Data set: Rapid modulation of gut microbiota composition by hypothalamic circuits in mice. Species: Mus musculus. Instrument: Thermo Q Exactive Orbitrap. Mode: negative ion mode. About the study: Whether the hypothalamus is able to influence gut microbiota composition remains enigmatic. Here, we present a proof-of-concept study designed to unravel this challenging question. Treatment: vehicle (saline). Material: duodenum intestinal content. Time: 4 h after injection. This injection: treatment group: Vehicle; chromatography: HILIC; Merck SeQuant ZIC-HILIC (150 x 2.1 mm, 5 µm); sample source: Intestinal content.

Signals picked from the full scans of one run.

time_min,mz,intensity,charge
9.26,536.2475,1.7e5,-
9.26,200.9556,1.5e5,-
9.26,94.9260,1.4e5,-
9.26,205.8403,8.9e4,-
9.26,188.0573,6.5e4,-
9.26,202.9526,4.3e4,-
9.31,242.0521,8.9e5,-
9.31,201.8028,5.2e5,-
9.31,161.0468,3.0e5,-
9.31,91.0278,2.6e5,-
9.31,193.8163,2.5e5,-
9.31,458.2619,2.5e5,-
9.31,162.8336,2.3e5,-
9.31,168.9823,2.1e5,-
9.31,147.0310,1.4e5,-
9.31,494.2380,1.4e5,-
9.31,459.2456,1.2e5,-
9.31,428.2516,1.2e5,-
9.31,585.3250,9.8e4,-
9.31,207.8374,9.5e4,-
9.31,125.8739,9.1e4,-
9.31,90.9918,8.3e4,-
9.31,177.9140,7.7e4,-
9.31,177.0300,7.6e4,-
9.31,222.9033,7.1e4,-
9.31,96.9705,6.7e4,-
9.37,316.1880,7.2e5,-
9.37,352.1648,4.6e5,1
9.37,129.0207,2.9e5,-
9.37,169.0517,2.4e5,-
9.37,223.9005,1.6e5,-
9.37,66.0098,1.5e5,-
9.37,160.8505,1.5e5,-
9.37,210.9839,1.4e5,-
9.37,334.1442,1.3e5,-
9.37,191.8561,1.2e5,-
9.37,453.2122,1.1e5,-
9.37,355.1990,1.0e5,-
9.37,180.9007,8.4e4,-
9.37,455.1738,8.0e4,-
9.37,502.2880,7.6e4,-
9.37,419.1972,7.3e4,-
9.37,747.5666,6.5e4,-
9.37,203.7996,4.7e4,-
9.37,96.9611,4.5e4,-
9.37,455.2091,4.5e4,-
9.42,259.8160,6.1e5,-
9.42,218.0675,5.1e5,-
9.42,134.8664,4.7e5,-
9.42,119.0362,3.8e5,-
9.42,209.0609,3.3e5,-
9.42,90.9815,3.0e5,-
9.42,101.0255,2.2e5,-
9.42,135.9722,1.7e5,-
9.42,417.2353,1.7e5,-
9.42,256.8219,1.6e5,-
9.42,160.8362,1.6e5,-
9.42,257.0699,1.5e5,-
9.42,314.1719,1.5e5,-
9.42,159.8797,1.2e5,-
9.42,293.0278,1.1e5,-
9.42,185.8666,1.0e5,-
9.42,156.0031,9.9e4,-
9.42,303.1754,9.3e4,-
9.42,295.1066,9.1e4,-
9.42,221.8428,8.7e4,-
9.42,340.1463,7.0e4,-
9.42,261.8127,6.1e4,-
9.42,124.0164,5.8e4,-
9.42,82.9466,5.2e4,-
9.47,189.8589,7.5e5,-
9.47,86.0001,4.8e5,-
9.47,68.9958,4.6e5,-
9.47,373.2094,4.2e5,1
9.47,255.0722,3.9e5,-
9.47,269.1251,3.3e5,-
9.47,223.0859,2.5e5,-
9.47,219.8458,1.8e5,-
9.47,343.0885,1.5e5,-
9.47,98.9499,1.2e5,-
9.47,253.8268,1.2e5,-
9.47,258.8186,1.1e5,-
9.47,96.0100,9.0e4,-
9.47,161.8769,8.9e4,-
9.47,451.2192,7.4e4,-
9.47,90.9867,6.7e4,-
9.47,183.0052,5.9e4,-
9.47,524.2486,4.6e4,-
9.53,291.0664,5.1e5,-
9.53,228.9992,2.0e5,-
9.53,194.1041,1.6e5,-
9.53,802.5622,7.2e4,-
9.53,132.9741,6.6e4,-
9.53,225.0831,6.3e4,-
9.53,100.0049,6.2e4,-
9.53,309.0463,5.8e4,-
9.53,141.8692,5.7e4,-
9.58,82.9546,8.3e5,-
9.58,146.0834,7.7e5,-
9.58,293.1140,6.2e5,-
9.58,328.9942,5.9e5,-
9.58,133.0209,4.2e5,-
9.58,258.1092,3.1e5,-
9.58,91.0271,3.0e5,-
9.58,84.9518,2.5e5,-
9.58,409.1861,2.5e5,-
9.58,103.0411,1.6e5,-
9.58,133.0226,1.5e5,-
9.58,292.1400,1.3e5,-
9.58,194.0500,1.2e5,-
9.58,344.1829,1.1e5,-
9.58,411.1836,7.8e4,-
9.58,480.2232,7.7e4,-
9.58,63.9926,7.3e4,-
9.58,152.9876,6.3e4,-
9.58,237.0620,6.3e4,-
9.58,138.9719,6.2e4,-
9.58,162.9835,5.0e4,-
9.58,499.2884,4.6e4,-
9.63,208.9352,8.5e5,-
9.63,128.9343,6.5e5,-
9.63,403.2201,4.3e5,-
9.63,559.3097,3.6e5,-
9.63,172.9588,3.5e5,-
9.63,210.9322,3.3e5,-
9.63,290.1179,3.1e5,-
9.63,385.2094,2.9e5,-
9.63,338.1489,2.5e5,-
9.63,444.2462,2.3e5,-
9.63,245.1144,2.3e5,-
9.63,122.0869,1.8e5,-
9.63,414.2360,1.5e5,-
9.63,235.9539,1.4e5,-
9.63,177.0349,1.3e5,-
9.63,320.1288,1.2e5,-
9.63,326.0945,1.1e5,-
9.63,130.9313,1.1e5,-
9.63,170.8718,1.1e5,-
9.63,445.2306,9.7e4,-
9.63,72.9933,8.0e4,-
9.63,172.8687,7.5e4,-
9.63,85.0299,5.9e4,-
9.63,117.0571,5.6e4,-
9.63,159.0674,4.0e4,-
9.69,231.1353,8.5e5,1
9.69,343.1990,7.2e5,-
9.69,254.0154,6.5e5,-
9.69,379.1756,6.1e5,1
9.69,439.1967,2.7e5,-
9.69,133.0197,2.4e5,-
9.69,294.1231,1.8e5,-
9.69,182.9829,1.5e5,-
9.69,357.2146,1.5e5,-
9.69,488.2722,1.3e5,-
9.69,246.0204,1.3e5,-
9.69,406.1951,1.2e5,-
9.69,229.0052,9.2e4,-
9.69,255.0292,9.0e4,-
9.69,133.0568,7.9e4,-
9.69,236.0051,7.2e4,-
9.69,325.0414,5.7e4,-
9.69,144.9930,5.1e4,-
9.69,185.0941,4.5e4,-
9.69,255.2328,4.3e4,-
9.74,258.1457,9.3e5,-
9.74,244.1304,9.2e5,-
9.74,253.0962,3.6e5,-
9.74,83.0256,1.7e5,-
9.74,203.9374,1.5e5,-
9.74,280.1150,1.4e5,-
9.74,255.0930,1.3e5,-
9.74,470.2618,6.7e4,-
9.74,118.9054,5.8e4,-
9.74,156.0676,5.4e4,-
9.74,127.0051,5.1e4,-
9.74,571.3096,4.6e4,-
9.74,107.9951,4.5e4,-
9.74,803.5658,4.2e4,-
9.74,498.2892,4.1e4,-
9.79,278.1146,7.9e5,-
9.79,545.2929,5.8e5,1
9.79,259.8160,4.9e5,-
9.79,219.0814,4.7e5,-
9.79,332.1827,2.9e5,-
9.79,190.9294,2.9e5,-
9.79,368.1599,2.5e5,-
9.79,312.1090,1.3e5,-
9.79,277.1190,1.2e5,-
9.79,460.2234,1.2e5,-
9.79,142.9830,9.1e4,-
9.79,348.0862,7.6e4,-
9.79,118.0061,5.7e4,-
9.79,138.0322,4.6e4,-
9.85,259.1298,5.0e5,-
9.85,292.1302,1.7e5,-
9.85,474.2569,1.4e5,-
9.85,80.9656,1.4e5,-
9.85,326.1304,1.1e5,-
9.85,112.9890,8.7e4,-
9.85,228.9827,8.7e4,-
9.85,341.1833,7.8e4,-
9.85,456.2461,7.5e4,-
9.85,192.9295,5.5e4,-
9.85,255.0190,5.2e4,-
9.85,285.0827,4.9e4,-
9.85,189.9326,3.7e4,-
9.90,226.0726,9.3e5,-
9.90,557.1341,4.5e5,-
9.90,161.0467,4.3e5,-
9.90,119.0362,4.2e5,-
9.90,330.1671,4.1e5,-
9.90,324.1334,3.4e5,-
9.90,405.1804,3.3e5,-
9.90,113.0258,2.9e5,-
9.90,143.0361,2.2e5,-
9.90,248.0539,2.1e5,-
9.90,529.2615,1.4e5,-
9.90,351.1531,1.3e5,-
9.90,239.0776,1.2e5,-
9.90,163.0413,1.1e5,-
9.90,238.0209,1.1e5,-
9.90,529.2985,9.0e4,-
9.90,269.0877,7.5e4,-
9.90,111.0102,6.9e4,-
9.90,441.1581,6.6e4,-
9.90,206.0500,6.5e4,-
9.90,114.0209,6.2e4,-
9.90,133.0257,5.3e4,-
9.90,150.9927,4.8e4,-
9.90,462.2028,4.2e4,-
9.90,125.0258,3.0e4,-
9.95,329.1831,6.4e5,-
9.95,302.1721,4.4e5,-
9.95,322.1409,4.2e5,-
9.95,133.0109,3.2e5,-
9.95,365.1596,3.2e5,-
9.95,531.2775,3.1e5,-
9.95,391.1654,2.4e5,-
9.95,401.2041,2.4e5,-
9.95,386.2047,1.2e5,-
9.95,486.2564,1.1e5,-
9.95,427.1427,9.4e4,-
9.95,504.2675,7.4e4,-
10.01,179.0683,1.9e5,-
10.06,251.1039,7.9e5,-
10.06,182.0467,7.0e5,-
10.06,154.0466,6.7e5,-
10.06,90.9806,3.2e5,-
10.06,404.1496,1.4e5,-
10.06,146.9398,1.1e5,-
10.06,296.9815,1.1e5,-
10.06,122.0261,7.8e4,-
10.06,91.0218,7.8e4,-
10.06,302.1181,7.0e4,-
10.06,90.9849,6.5e4,-
10.11,249.0915,3.2e5,-
10.11,360.1782,1.1e5,-
10.11,136.0345,1.1e5,-
10.11,460.2411,9.6e4,-
10.11,471.2574,8.1e4,-
10.11,133.0577,6.0e4,-
10.11,166.0157,5.4e4,-
10.11,115.0414,4.7e4,-
10.11,188.0937,4.5e4,-
10.11,159.0787,4.4e4,-
10.11,312.0864,3.7e4,-
10.16,245.9843,7.8e5,-
10.16,71.0139,5.5e5,-
10.16,133.0114,3.3e5,-
10.16,315.1677,3.3e5,-
10.16,273.0201,2.8e5,-
10.16,359.1939,2.4e5,-
10.16,278.1144,2.2e5,-
10.16,395.1707,2.0e5,-
10.16,390.8705,1.7e5,-
10.16,172.0262,1.2e5,-
10.16,161.0103,1.2e5,-
10.16,400.2205,1.1e5,-
10.16,196.0552,1.1e5,-
10.16,175.9428,9.0e4,-
10.16,300.1566,6.8e4,-
10.16,158.8478,6.2e4,-
10.16,128.0190,5.9e4,-
10.16,199.0021,5.8e4,-
10.16,377.1505,5.7e4,-
10.16,178.9783,4.0e4,-
10.16,431.2149,4.0e4,-
10.22,160.8431,7.9e5,-
10.22,226.9969,7.8e5,-
10.22,162.8402,7.6e5,-
10.22,114.0573,5.4e5,-
10.22,318.1672,4.8e5,-
10.22,164.8371,3.0e5,-
10.22,186.9347,2.4e5,-
10.22,354.1439,2.3e5,-
10.22,275.0537,1.9e5,-
10.22,345.1782,1.8e5,-
10.22,515.2839,1.6e5,-
10.22,280.1071,1.3e5,-
10.22,389.2044,1.3e5,-
10.22,208.9353,1.2e5,-
10.22,381.1636,1.1e5,-
10.22,425.1811,1.1e5,-
10.22,320.1288,1.0e5,-
10.22,229.0055,9.1e4,-
10.22,371.1939,8.5e4,-
10.22,159.0675,7.2e4,-
10.22,102.9578,6.7e4,-
10.22,356.1412,6.6e4,-
10.22,106.0239,6.6e4,-
10.22,122.9769,6.2e4,-
10.22,255.0099,6.0e4,-
10.22,210.0706,5.0e4,-
10.22,94.0122,4.7e4,-
10.22,117.0764,4.5e4,-
10.22,283.0777,3.6e4,-
10.27,182.9976,8.2e5,-
10.27,244.1304,6.6e5,-
10.27,572.1156,3.2e5,-
10.27,405.1452,2.9e5,-
10.27,187.8618,1.8e5,-
10.27,189.8588,1.3e5,-
10.27,416.2154,1.1e5,-
10.27,129.9377,7.8e4,-
10.27,142.9451,7.7e4,-
10.27,157.9773,6.7e4,-
10.27,513.2675,6.2e4,-
10.27,141.9867,6.1e4,-
10.27,121.0056,4.6e4,-
10.27,176.0396,4.2e4,-
10.27,156.0063,4.0e4,-
10.32,229.9376,6.9e5,-
10.32,82.9546,4.6e5,-
10.32,249.9424,3.1e5,-
10.32,302.0729,2.2e5,-
10.32,203.9373,1.9e5,-
10.32,228.9993,1.7e5,-
10.32,188.9428,1.5e5,-
10.32,292.1300,1.5e5,-
10.32,138.9719,1.1e5,-
10.32,157.9323,1.0e5,-
10.32,231.9440,9.8e4,-
10.32,185.9483,7.3e4,-
10.38,98.9499,6.1e5,-
10.38,390.1341,4.3e5,-
10.38,248.9219,3.6e5,-
10.38,233.9303,3.5e5,-
10.38,267.9526,2.8e5,-
10.38,151.0623,2.1e5,-
10.38,316.1517,1.9e5,-
10.38,375.1886,1.9e5,-
10.38,100.9470,1.9e5,-
10.38,91.0143,1.7e5,-
10.38,300.0396,1.4e5,-
10.38,303.0835,1.4e5,-
10.38,332.1256,1.2e5,-
10.38,235.9540,1.1e5,-
10.38,335.1362,1.0e5,-
10.38,96.9611,1.0e5,-
10.38,352.1519,9.2e4,-
10.38,236.0052,8.6e4,-
10.38,177.0415,8.6e4,-
10.38,132.0679,8.0e4,-
10.38,313.2385,7.5e4,-
10.38,453.3052,6.5e4,-
10.38,126.0210,6.3e4,-
10.38,442.2307,5.9e4,-
10.38,273.9417,5.8e4,-
10.38,104.0363,5.6e4,-
10.38,82.9467,5.5e4,-
10.38,132.0138,4.9e4,-
10.38,227.9371,4.7e4,-
10.38,229.1560,4.6e4,-
10.38,181.0376,4.4e4,-
10.38,301.2385,4.3e4,-
10.38,135.0519,3.6e4,-
10.38,268.9527,3.3e4,-
10.43,209.0673,7.8e5,-
10.43,151.0273,6.6e5,-
10.43,173.0941,6.6e5,-
10.43,149.0464,6.1e5,1
10.43,112.0417,4.9e5,-
10.43,154.0157,4.0e5,-
10.43,131.0362,3.5e5,-
10.43,236.9715,2.9e5,-
10.43,197.0675,2.9e5,1
10.43,154.0587,2.6e5,-
10.43,73.0297,2.4e5,-
10.43,146.0471,2.3e5,-
10.43,403.2201,2.1e5,-
10.43,255.8221,1.9e5,-
10.43,137.1057,1.8e5,-
10.43,257.8193,1.8e5,-
10.43,158.0833,1.7e5,-
10.43,144.9246,1.6e5,-
10.43,145.0518,1.5e5,-
10.43,182.9979,1.5e5,-
10.43,124.9563,1.4e5,-
10.43,125.0024,1.4e5,-
10.43,103.0048,1.3e5,-
